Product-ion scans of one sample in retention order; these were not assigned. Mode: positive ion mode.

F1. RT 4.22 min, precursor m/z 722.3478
  '720.2853': 5
  '706.3127': 12
  '705.4787': 10
  '705.2975': 34
  '704.3702': 100
  '577.1765': 6
  '576.2444': 10
  '396.1770': 5

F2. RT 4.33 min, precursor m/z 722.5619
  '706.4536': 37
  '706.2791': 17
  '705.4776': 22
  '704.6460': 28
  '704.4501': 64
  '704.2556': 100
  '692.2404': 9
  '691.2088': 10
  '688.0831': 6
  '686.1469': 25
  '685.1783': 13
  '679.2715': 10
  '677.9600': 29
  '650.3209': 10
  '647.0529': 11
  '645.0722': 23
  '623.1499': 6
  '620.8949': 6
  '605.1478': 9
  '578.3027': 10
  '575.2406': 63
  '523.0535': 19
  '493.4902': 12
  '468.1158': 16
  '455.2668': 42
  '441.8021': 6
  '422.8966': 9
  '421.8029': 8
  '415.0529': 9
  '414.1478': 13
  '412.3032': 16
  '411.9293': 8
  '408.0595': 24
  '307.2032': 5
  '290.9593': 21

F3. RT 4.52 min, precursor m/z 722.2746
  '720.4459': 39
  '706.3676': 12
  '705.5198': 8
  '705.3428': 22
  '704.4228': 25
  '703.2686': 6
  '703.0496': 10
  '691.4619': 6
  '674.2717': 5
  '660.9907': 3
  '658.0562': 7
  '645.1160': 6
  '578.2593': 10
  '577.2501': 25
  '576.2559': 100
  '574.2552': 26
  '573.0222': 3
  '525.2407': 6
  '414.2666': 6
  '414.0642': 17
  '413.1344': 9
  '412.0782': 10
  '407.8659': 4
  '331.8967': 3
  '251.0128': 3

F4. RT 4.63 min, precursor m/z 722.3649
  '720.3508': 17
  '705.3885': 5
  '704.4855': 7
  '703.2011': 8
  '661.7858': 4
  '634.0543': 4
  '578.2589': 16
  '577.2482': 45
  '576.4763': 9
  '576.2554': 100
  '575.2961': 4
  '415.0389': 3
  '414.1416': 32
  '398.1035': 7

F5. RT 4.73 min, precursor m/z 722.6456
  '706.3642': 11
  '705.5437': 6
  '705.3437': 43
  '704.3265': 52
  '703.9037': 7
  '703.3054': 13
  '702.9901': 9
  '686.9541': 8
  '677.1661': 15
  '658.1156': 8
  '643.9905': 4
  '627.3033': 7
  '613.1906': 7
  '579.2361': 21
  '578.7731': 16
  '578.1974': 13
  '577.1948': 15
  '576.5920': 7
  '576.2335': 100
  '557.1869': 8
  '543.1588': 6
  '542.9602': 12
  '468.8030': 15
  '457.9904': 11
  '455.9380': 32
  '415.1105': 9
  '414.1348': 51
  '398.1799': 18
  '397.1677': 19
  '396.2362': 8
  '396.1096': 26
  '394.0256': 19
  '380.2713': 8
  '378.1035': 55
  '367.1155': 5
  '318.8969': 5

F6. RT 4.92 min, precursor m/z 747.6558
  '731.2441': 9
  '730.3132': 50
  '729.4822': 12
  '729.2950': 100
  '713.3710': 8
  '712.2989': 15
  '711.2957': 29

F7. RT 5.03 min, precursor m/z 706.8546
  '562.2939': 11
  '561.2665': 39
  '560.2839': 100
  '399.1514': 10
  '398.1568': 35
  '380.1757': 4

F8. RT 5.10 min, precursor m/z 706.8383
  '704.4016': 15
  '562.2722': 8
  '561.2721': 43
  '560.5532': 10
  '560.3099': 100
  '399.1747': 12
  '398.1881': 37
  '380.1913': 5

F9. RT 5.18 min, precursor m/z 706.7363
  '562.2540': 6
  '561.2714': 45
  '560.2769': 100
  '399.1391': 9
  '398.1748': 36
  '380.2188': 7

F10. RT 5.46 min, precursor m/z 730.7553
  '714.3820': 25
  '713.2913': 50
  '712.3054': 45
  '711.3481': 100
  '696.2433': 5
  '695.2827': 17
  '694.2828': 3
  '693.3143': 13
  '678.2717': 7
  '677.2708': 8
  '675.2856': 4
  '654.3176': 6
  '648.3641': 4
  '647.2213': 6
  '645.1157': 4
  '639.1600': 4
  '630.1477': 5
  '629.3217': 3
  '622.3797': 4
  '611.1282': 4
  '610.2509': 9
  '581.1781': 4
  '567.1643': 5
  '552.1648': 3
  '548.1323': 4
  '533.0756': 6
  '478.7108': 4
  '477.8405': 3
  '476.9905': 3
  '475.9495': 4
  '475.1071': 4
  '474.9955': 11
  '472.9905': 4
  '453.9905': 3
  '219.9594': 3

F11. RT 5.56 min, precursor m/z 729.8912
  '713.3218': 37
  '712.2938': 51
  '711.3127': 100
  '710.2288': 12
  '695.2839': 5
  '694.2381': 9
  '693.2596': 12
  '677.3270': 15
  '676.2552': 6
  '675.2814': 11
  '674.3628': 4
  '659.4144': 4
  '652.1468': 3
  '645.1490': 5
  '639.1672': 4
  '628.0774': 5
  '568.1309': 4

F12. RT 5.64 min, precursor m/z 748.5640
  '731.3215': 14
  '730.3220': 50
  '729.3201': 100
  '712.2427': 4
  '603.3538': 6
  '602.3371': 19

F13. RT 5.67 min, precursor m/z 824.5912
  '807.4374': 8
  '807.1818': 5
  '806.2519': 20
  '805.6102': 4
  '805.0880': 7
  '790.2599': 3
  '574.1058': 6
  '573.1028': 32
  '572.0452': 12
  '571.0364': 5
  '560.0784': 4
  '559.0908': 32
  '558.1015': 100
  '557.2344': 9
  '556.0444': 8
  '554.0829': 6
  '542.1854': 4
  '541.9495': 6
  '541.0965': 8
  '540.0315': 14
  '530.0657': 5
  '528.9934': 7
  '528.0754': 6
  '522.0594': 5
  '512.9998': 6
  '512.0452': 6
  '511.6224': 3
  '511.1281': 6

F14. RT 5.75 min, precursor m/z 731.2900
  '714.3023': 44
  '713.3355': 100
  '712.3755': 15
  '711.3521': 33
  '696.3100': 6
  '695.2979': 4

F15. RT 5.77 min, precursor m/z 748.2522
  '731.3541': 17
  '730.2742': 44
  '729.3134': 100
  '728.3078': 22
  '713.2298': 5
  '712.2247': 5
  '711.3212': 23

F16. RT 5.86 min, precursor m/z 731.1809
  '714.4011': 4
  '714.2812': 32
  '713.3122': 100
  '712.3184': 46
  '711.3342': 79
  '697.3617': 4
  '696.2582': 7
  '695.3388': 6
  '694.1163': 3
  '693.3445': 9
  '677.3540': 4
  '675.2421': 4

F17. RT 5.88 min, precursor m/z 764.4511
  '747.5768': 5
  '747.2806': 36
  '746.8403': 7
  '746.3569': 100
  '745.3133': 80
  '733.2410': 5
  '730.3112': 6
  '729.2320': 20
  '728.3140': 26
  '727.2955': 10
  '725.6907': 6
  '713.2949': 7
  '712.1176': 4
  '710.3416': 7
  '704.2468': 5
  '703.3592': 6
  '703.1658': 9
  '694.3494': 11
  '690.2407': 5
  '675.1784': 4
  '665.6860': 9
  '665.2717': 5
  '663.2618': 38
  '643.1494': 4
  '578.0777': 12
  '566.0219': 6
  '558.0845': 4
  '542.1158': 12
  '514.0835': 11
  '501.0849': 6
  '500.1711': 6
  '499.2060': 5
  '495.9186': 6
  '434.0520': 6
  '415.8377': 5
  '285.8655': 5

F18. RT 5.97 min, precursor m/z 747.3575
  '731.3344': 12
  '730.3022': 61
  '729.3256': 100
  '728.7806': 3
  '728.2837': 42
  '727.3132': 12
  '713.2748': 5
  '712.3499': 21
  '711.5563': 8
  '711.2688': 34
  '710.2866': 6
  '694.2834': 7
  '688.2850': 4
  '687.2906': 8
  '686.2153': 6
  '464.0006': 4

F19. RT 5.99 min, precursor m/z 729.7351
  '713.2766': 26
  '712.2974': 45
  '711.3343': 100
  '710.3239': 11
  '695.2844': 3
  '694.2768': 3
  '693.2628': 7
  '675.2344': 4

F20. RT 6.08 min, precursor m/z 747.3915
  '731.2712': 4
  '730.3059': 44
  '729.3145': 100
  '728.3262': 39
  '727.3402': 10
  '713.2923': 5
  '712.3054': 21
  '711.3135': 18
  '686.2723': 6

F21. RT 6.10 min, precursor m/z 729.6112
  '713.3160': 30
  '712.2957': 52
  '711.3016': 100
  '710.3278': 14
  '695.2409': 6
  '694.3251': 13
  '693.3026': 8
  '692.3292': 3
  '675.2460': 3
  '645.1885': 3

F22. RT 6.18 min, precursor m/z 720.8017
  '704.2177': 100
  '703.2975': 32
  '702.6825': 3
  '702.3309': 47
  '701.3167': 9
  '686.1965': 10
  '684.2374': 9
  '668.2048': 3
  '662.1759': 5
  '643.3099': 4
  '642.2026': 5
  '570.7721': 3
  '485.0420': 3
  '478.0186': 3
  '469.1158': 7
  '468.1062': 4
  '467.0531': 14
  '449.1920': 3
  '386.9229': 3
  '368.9879': 4
  '346.9291': 3
  '327.1239': 3

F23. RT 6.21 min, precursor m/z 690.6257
  '674.1953': 9
  '673.2698': 44
  '672.2643': 100
  '671.2607': 31
  '655.1975': 9
  '654.1920': 15
  '636.2094': 7
  '632.1881': 13
  '631.1942': 41
  '630.2135': 59
  '628.2449': 5
  '614.2476': 7
  '613.1800': 16
  '612.2654': 59
  '611.1573': 7
  '595.2488': 19
  '594.1937': 39
  '593.2133': 5
  '577.1272': 10
  '576.1912': 31
  '569.2236': 5
  '568.2269': 5
  '558.1915': 11
  '551.3108': 7
  '550.1422': 10
  '534.9947': 5
  '534.0730': 12
  '517.0660': 6
  '516.0463': 8
  '499.0549': 5
  '497.9784': 5
  '448.9023': 8
  '389.8840': 7
  '371.9820': 12
  '360.9807': 5
  '360.0345': 10

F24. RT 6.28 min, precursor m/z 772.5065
  '756.3153': 8
  '755.3087': 9
  '755.0796': 6
  '754.2719': 22
  '753.2853': 54
  '738.2007': 4
  '736.3091': 4
  '735.1774': 4
  '695.2394': 3
  '682.2075': 5
  '650.4521': 3
  '611.2251': 4
  '609.1938': 3
  '567.1552': 7
  '541.0985': 4
  '540.0900': 37
  '539.0810': 100
  '538.1423': 8
  '524.1329': 4
  '522.1511': 6
  '509.0606': 4
  '495.0698': 4
  '493.0276': 3
  '492.0737': 3
  '467.0649': 5
  '434.9661': 4
  '433.0147': 7
  '305.8824': 4
  '218.0336': 5

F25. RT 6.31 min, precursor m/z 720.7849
  '705.2089': 7
  '704.2775': 100
  '703.3496': 78
  '702.2878': 63
  '701.3809': 7
  '701.2177': 35
  '692.2223': 8
  '685.2787': 7
  '684.3149': 21
  '683.1818': 12
  '676.1232': 8
  '675.4287': 13
  '674.2720': 6
  '661.2819': 7
  '660.9525': 8
  '660.2510': 14
  '659.1427': 13
  '647.1469': 8
  '643.1993': 12
  '642.2196': 6
  '639.0533': 9
  '637.7723': 8
  '635.2651': 9
  '575.2092': 7
  '527.0178': 9
  '483.8802': 8
  '482.0122': 14
  '481.0489': 14
  '480.1400': 7
  '479.9464': 9
  '474.0532': 6
  '470.1357': 8
  '468.9975': 15
  '462.0827': 11
  '262.0639': 8
  '220.0812': 7

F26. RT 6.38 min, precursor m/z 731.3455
  '715.2893': 3
  '714.2913': 59
  '713.3454': 100
  '712.4495': 11
  '711.4543': 9
  '697.3058': 11
  '696.3165': 22

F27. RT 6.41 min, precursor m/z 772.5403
  '756.2878': 17
  '755.2512': 65
  '754.2630': 91
  '753.2830': 100
  '741.3314': 11
  '740.4802': 13
  '739.3767': 36
  '738.3192': 3
  '737.2809': 6
  '736.2294': 9
  '736.0278': 3
  '735.3278': 10
  '724.3477': 3
  '719.3005': 3
  '718.3523': 4
  '717.2404': 5
  '699.2717': 3
  '693.2888': 6
  '681.2214': 3
  '673.2079': 3
  '610.2957': 9
  '594.2164': 4
  '592.1785': 3
  '576.2529': 4
  '575.2058': 3
  '572.1787': 3
  '547.1526': 7
  '531.1725': 5
  '523.0830': 6
  '521.1338': 4
  '509.1469': 3
  '505.1718': 5
  '487.0537': 4
  '479.0843': 3
  '407.9905': 5
  '360.9588': 4

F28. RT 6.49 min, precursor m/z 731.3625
  '715.1959': 4
  '714.2996': 40
  '713.2958': 92
  '712.3096': 100
  '711.3317': 25
  '696.2567': 13
  '695.2466': 3

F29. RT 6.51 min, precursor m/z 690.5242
  '674.3306': 21
  '673.2872': 71
  '672.2400': 100
  '671.2283': 27
  '656.1469': 10
  '655.3698': 8
  '655.1443': 21
  '653.3968': 12
  '636.3200': 8
  '631.2399': 39
  '630.2164': 72
  '629.4937': 8
  '614.2244': 11
  '613.2998': 9
  '613.0688': 16
  '612.2096': 59
  '611.1210': 17
  '606.1158': 9
  '599.2414': 11
  '594.2070': 36
  '577.1370': 17
  '576.1611': 27
  '574.1487': 10
  '558.2239': 23
  '541.2366': 10
  '514.1268': 14
  '509.0646': 20
  '491.9596': 7
  '465.7271': 8
  '464.9663': 8
  '454.8656': 8
  '403.9904': 8
  '401.8967': 8
  '372.0831': 9
  '355.7718': 7
  '317.9902': 7

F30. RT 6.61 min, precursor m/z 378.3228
  '360.0248': 8
  '350.9912': 14
  '349.9958': 50
  '313.0334': 5
  '311.9931': 12
  '299.9986': 4
  '260.0085': 8
  '258.0662': 8
  '218.0846': 5
  '172.9539': 11
  '171.9518': 100

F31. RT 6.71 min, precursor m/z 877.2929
  '861.4917': 4
  '861.2867': 3
  '860.3995': 14
  '859.3569': 28
  '858.3060': 32
  '857.3616': 20
  '842.2335': 11
  '841.3840': 8
  '831.4041': 5
  '830.2056': 5
  '821.2980': 3
  '816.4456': 4
  '815.4260': 4
  '812.3507': 4
  '798.2873': 3
  '795.2639': 3
  '716.2933': 8
  '714.2412': 3
  '685.1472': 4
  '644.1021': 4
  '626.0988': 11
  '625.2299': 5
  '624.0950': 9
  '623.2534': 3
  '608.1439': 3
  '583.1449': 8
  '582.1548': 13
  '563.1116': 4
  '555.8999': 4
  '551.0548': 5
  '482.0529': 3
  '455.0651': 5
  '379.0266': 26
  '378.0248': 100
  '361.1489': 4
  '295.9612': 4

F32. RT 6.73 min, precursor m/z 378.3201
  '359.9536': 14
  '351.0514': 8
  '350.0309': 32
  '333.0386': 8
  '332.0218': 8
  '311.9577': 25
  '305.9292': 3
  '302.0215': 3
  '299.9665': 9
  '290.1640': 7
  '289.0215': 3
  '287.9932': 4
  '259.9742': 6
  '259.0406': 4
  '257.9499': 6
  '217.0841': 3
  '211.1793': 4
  '172.9538': 9
  '171.9370': 100
  '126.8344': 3

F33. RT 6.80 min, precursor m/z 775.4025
  '759.3765': 16
  '758.3356': 28
  '758.1414': 24
  '757.3619': 69
  '756.3801': 100
  '755.4520': 27
  '747.1877': 7
  '741.4042': 10
  '740.2791': 14
  '739.2275': 9
  '737.3839': 7
  '729.0978': 8
  '722.1727': 7
  '720.3449': 8
  '703.3728': 21
  '702.3758': 27
  '698.3511': 12
  '697.2989': 12
  '696.2820': 18
  '695.2647': 8
  '687.0844': 7
  '678.2841': 9
  '675.4683': 7
  '576.2350': 13
  '540.0750': 23
  '536.1317': 12
  '535.1350': 22
  '524.0581': 11
  '522.1046': 14
  '499.1744': 7
  '496.1014': 9
  '485.1066': 8
  '462.1873': 14
  '279.9694': 8
  '278.9866': 8
  '278.0526': 66

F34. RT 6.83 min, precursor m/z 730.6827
  '715.3784': 12
  '714.3322': 37
  '713.2849': 72
  '712.3098': 100
  '711.3405': 29
  '697.5057': 5
  '697.3310': 15
  '696.2712': 9
  '694.2842': 5
  '510.2453': 4

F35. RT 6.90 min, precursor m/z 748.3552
  '731.2871': 40
  '730.3004': 100
  '729.3618': 26
  '728.3623': 59
  '713.3328': 31
  '712.3146': 61
  '711.2933': 5
  '710.3104': 7

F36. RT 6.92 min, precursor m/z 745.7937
  '729.2812': 18
  '728.2728': 64
  '727.2791': 100
  '726.2280': 5
  '711.2748': 9
  '710.2816': 14
  '709.1855': 4

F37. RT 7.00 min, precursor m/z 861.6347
  '613.2517': 3
  '612.1992': 34
  '611.2382': 100
  '610.2807': 19
  '609.3104': 37
  '585.2268': 3
  '584.1521': 11
  '582.2345': 3

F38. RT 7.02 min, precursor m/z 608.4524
  '592.2260': 100
  '591.1693': 85
  '590.1562': 38
  '589.1582': 22
  '584.1674': 14
  '582.1161': 12
  '579.0080': 11
  '574.1157': 16
  '566.5110': 11
  '566.2278': 24
  '565.0975': 41
  '563.2336': 12
  '558.7075': 11
  '557.6760': 15
  '555.6740': 11
  '551.1587': 58
  '550.1913': 80
  '548.2727': 10
  '547.1217': 35
  '493.0531': 22
  '492.0940': 11
  '491.0033': 28
  '490.0540': 12
  '489.0839': 15
  '488.0222': 13
  '367.8587': 12
  '359.9733': 64
  '358.9744': 30
  '329.9578': 15
  '315.8868': 15
  '291.8925': 10
  '290.9480': 39
  '275.9443': 14
  '259.9689': 12
  '242.0050': 12
  '228.9935': 12

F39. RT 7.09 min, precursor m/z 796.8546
  '780.4296': 6
  '779.3130': 36
  '778.3519': 100
  '761.3516': 8
  '760.3231': 14
  '652.3072': 6
  '634.2696': 6

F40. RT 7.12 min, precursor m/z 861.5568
  '845.3691': 14
  '844.3406': 16
  '843.3619': 15
  '842.5536': 5
  '842.2800': 9
  '807.2856': 3
  '802.2750': 7
  '625.9925': 4
  '611.1969': 9
  '608.2498': 3
  '508.1335': 6
  '507.1323': 13
  '506.1077': 14
  '484.0495': 10
  '378.9902': 11
  '378.0269': 100
  '359.9563': 3
  '262.1190': 4

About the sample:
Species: Fungi
Instrument: amaZon X
Study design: Crude extracts of many fungal strains isolated from plant root endosphere were profiled by UPLC-ESI-MS/MS for chemotaxonomy. Each run is a different strain in pure culture.
Preparation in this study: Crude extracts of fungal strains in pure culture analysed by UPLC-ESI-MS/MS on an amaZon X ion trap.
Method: UPLC-ESI-MS/MS, amaZon X
Material: crude extract of pure fungal culture
Setting: root endosphere isolate
Project: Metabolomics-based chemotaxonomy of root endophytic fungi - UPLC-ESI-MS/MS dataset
